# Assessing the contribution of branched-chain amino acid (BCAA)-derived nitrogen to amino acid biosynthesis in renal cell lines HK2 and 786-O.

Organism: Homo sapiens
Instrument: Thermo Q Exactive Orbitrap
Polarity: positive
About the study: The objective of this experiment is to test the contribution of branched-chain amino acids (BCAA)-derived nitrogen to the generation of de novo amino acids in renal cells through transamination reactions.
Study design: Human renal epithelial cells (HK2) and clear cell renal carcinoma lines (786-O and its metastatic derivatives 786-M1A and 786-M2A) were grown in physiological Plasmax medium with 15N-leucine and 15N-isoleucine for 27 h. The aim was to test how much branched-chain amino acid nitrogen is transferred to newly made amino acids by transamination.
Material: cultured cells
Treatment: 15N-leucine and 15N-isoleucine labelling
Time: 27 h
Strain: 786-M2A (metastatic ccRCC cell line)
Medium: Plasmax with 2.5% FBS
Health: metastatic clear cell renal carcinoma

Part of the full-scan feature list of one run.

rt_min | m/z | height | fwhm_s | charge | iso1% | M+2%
5.11 | 175.086 | 2.1e5 | 5 | - | - | -
5.11 | 221.091 | 2.0e5 | 5 | - | - | -
5.11 | 165.113 | 1.5e5 | 92 | - | - | -
5.11 | 277.198 | 1.2e5 | 63 | - | - | -
5.11 | 188.096 | 1.2e5 | 12 | - | - | -
5.11 | 142.065 | 1.2e5 | 10 | - | - | -
5.13 | 249.060 | 8.5e5 | 23 | 1 | 13 | 4
5.13 | 289.052 | 2.8e5 | 29 | - | - | -
5.13 | 191.081 | 1.4e5 | 12 | - | - | -
5.13 | 160.075 | 1.2e5 | 15 | - | - | -
5.13 | 531.096 | 9.3e4 | 18 | - | - | -
5.13 | 205.178 | 9.2e4 | 17 | - | - | -
5.13 | 533.093 | 8.7e4 | 17 | - | - | -
5.15 | 275.102 | 1.6e5 | 53 | - | - | -
5.15 | 205.068 | 1.2e5 | 23 | - | - | -
5.15 | 322.153 | 1.1e5 | 29 | - | - | -
5.18 | 98.984 | 5.6e5 | 9 | - | - | -
5.18 | 182.048 | 1.1e5 | 22 | - | - | -
5.18 | 111.055 | 8.9e4 | 68 | - | - | -
5.20 | 200.200 | 1.1e5 | 55 | - | - | -
5.20 | 145.097 | 9.5e4 | 72 | - | - | -
5.20 | 167.106 | 9.4e4 | 45 | - | - | -
5.24 | 205.118 | 9.4e4 | 31 | - | - | -
5.26 | 142.122 | 1.9e5 | 102 | - | - | -
5.26 | 122.081 | 1.8e5 | 71 | - | - | -
5.28 | 127.050 | 1.9e5 | 45 | - | - | -
5.33 | 266.074 | 2.7e5 | 18 | - | - | -
5.33 | 142.153 | 1.1e5 | 10 | - | - | -
5.35 | 84.044 | 1.1e6 | 18 | - | - | -
5.35 | 112.050 | 3.1e5 | 22 | - | - | -
5.35 | 139.050 | 1.2e5 | 8 | - | - | -
5.35 | 143.156 | 9.7e4 | 15 | - | - | -
5.37 | 217.067 | 4.1e5 | 26 | - | - | -
5.41 | 245.149 | 8.9e4 | 71 | - | - | -
5.43 | 98.984 | 6.1e5 | 21 | - | - | -
5.43 | 142.153 | 1.3e5 | 17 | - | - | -
5.45 | 88.075 | 5.9e5 | 36 | - | - | -
5.45 | 148.096 | 4.5e5 | 28 | - | - | -
5.45 | 309.202 | 2.7e5 | 37 | - | - | -
5.45 | 234.917 | 2.5e5 | 33 | - | - | -
5.45 | 150.058 | 2.5e5 | 29 | - | - | -
5.45 | 129.102 | 1.6e5 | 36 | - | - | -
5.45 | 274.909 | 1.1e5 | 24 | - | - | -
5.45 | 144.927 | 8.9e4 | 29 | - | - | -
5.47 | 128.143 | 4.5e5 | 5 | - | - | -
5.50 | 117.102 | 9.0e4 | 27 | - | - | -
5.50 | 612.180 | 8.9e4 | 72 | - | - | -
5.52 | 250.987 | 1.3e5 | 69 | - | - | -
5.52 | 316.187 | 9.4e4 | 31 | - | - | -
5.54 | 111.116 | 1.2e6 | 51 | 1 | 10 | -
5.54 | 100.112 | 1.0e6 | 46 | - | - | -
5.56 | 153.090 | 9.1e4 | 12 | - | - | -
5.58 | 119.089 | 8.5e5 | 8 | - | - | -
5.60 | 203.052 | 1.0e5 | 17 | - | - | -
5.60 | 250.118 | 9.0e4 | 85 | - | - | -
5.63 | 125.130 | 7.1e5 | 6 | - | - | -
5.63 | 261.159 | 1.0e5 | 77 | - | - | -
5.65 | 244.078 | 9.7e5 | 62 | 1 | 12 | -
5.65 | 173.091 | 3.0e5 | 50 | - | - | -
5.67 | 105.074 | 2.8e5 | 87 | - | - | -
5.67 | 202.042 | 1.8e5 | 10 | - | - | -
5.69 | 335.156 | 3.0e5 | 148 | - | - | -
5.69 | 234.133 | 1.6e5 | 91 | - | - | -
5.69 | 383.216 | 1.5e5 | 9 | - | - | -
5.69 | 404.299 | 1.5e5 | 23 | - | - | -
5.69 | 210.092 | 1.5e5 | 13 | - | - | -
5.69 | 236.112 | 1.3e5 | 91 | - | - | -
5.69 | 261.241 | 8.8e4 | 6 | - | - | -
5.71 | 98.984 | 5.7e5 | 12 | - | - | -
5.73 | 136.021 | 6.5e5 | 32 | - | - | -
5.73 | 118.081 | 2.5e5 | 17 | - | - | -
5.73 | 126.120 | 2.1e5 | 8 | - | - | -
5.73 | 118.098 | 1.8e5 | 18 | - | - | -
5.73 | 198.112 | 1.4e5 | 41 | - | - | -
5.73 | 174.038 | 1.1e5 | 14 | - | - | -
5.75 | 191.110 | 3.0e5 | 122 | - | - | -
5.75 | 257.073 | 2.8e5 | 17 | - | - | -
5.75 | 126.150 | 2.8e5 | 8 | - | - | -
5.75 | 162.049 | 2.1e5 | 22 | - | - | -
5.75 | 212.127 | 1.5e5 | 23 | - | - | -
5.75 | 388.225 | 1.3e5 | 79 | - | - | -
5.75 | 144.101 | 1.0e5 | 46 | - | - | -
5.75 | 231.123 | 8.8e4 | 14 | - | - | -
5.77 | 288.252 | 1.1e6 | 129 | 1 | 18 | -
5.77 | 446.082 | 2.6e5 | 22 | - | - | -
5.77 | 117.067 | 1.0e5 | 4 | - | - | -
5.77 | 155.106 | 9.9e4 | 77 | - | - | -
5.77 | 221.138 | 8.7e4 | 73 | - | - | -
5.77 | 314.178 | 8.5e4 | 8 | - | - | -
5.77 | 395.354 | 8.5e4 | 76 | - | - | -
5.77 | 571.459 | 8.4e4 | 47 | - | - | -
5.80 | 98.984 | 5.5e5 | 5 | - | - | -
5.80 | 260.221 | 2.1e5 | 36 | - | - | -
5.80 | 126.174 | 1.7e5 | 20 | - | - | -
5.80 | 212.061 | 1.4e5 | 22 | - | - | -
5.80 | 215.023 | 1.0e5 | 29 | - | - | -
5.80 | 584.471 | 9.8e4 | 46 | - | - | -
5.80 | 516.411 | 8.4e4 | 9 | - | - | -
5.82 | 261.120 | 1.0e6 | 149 | 1 | 15 | -
5.82 | 159.112 | 5.8e5 | 20 | - | - | -
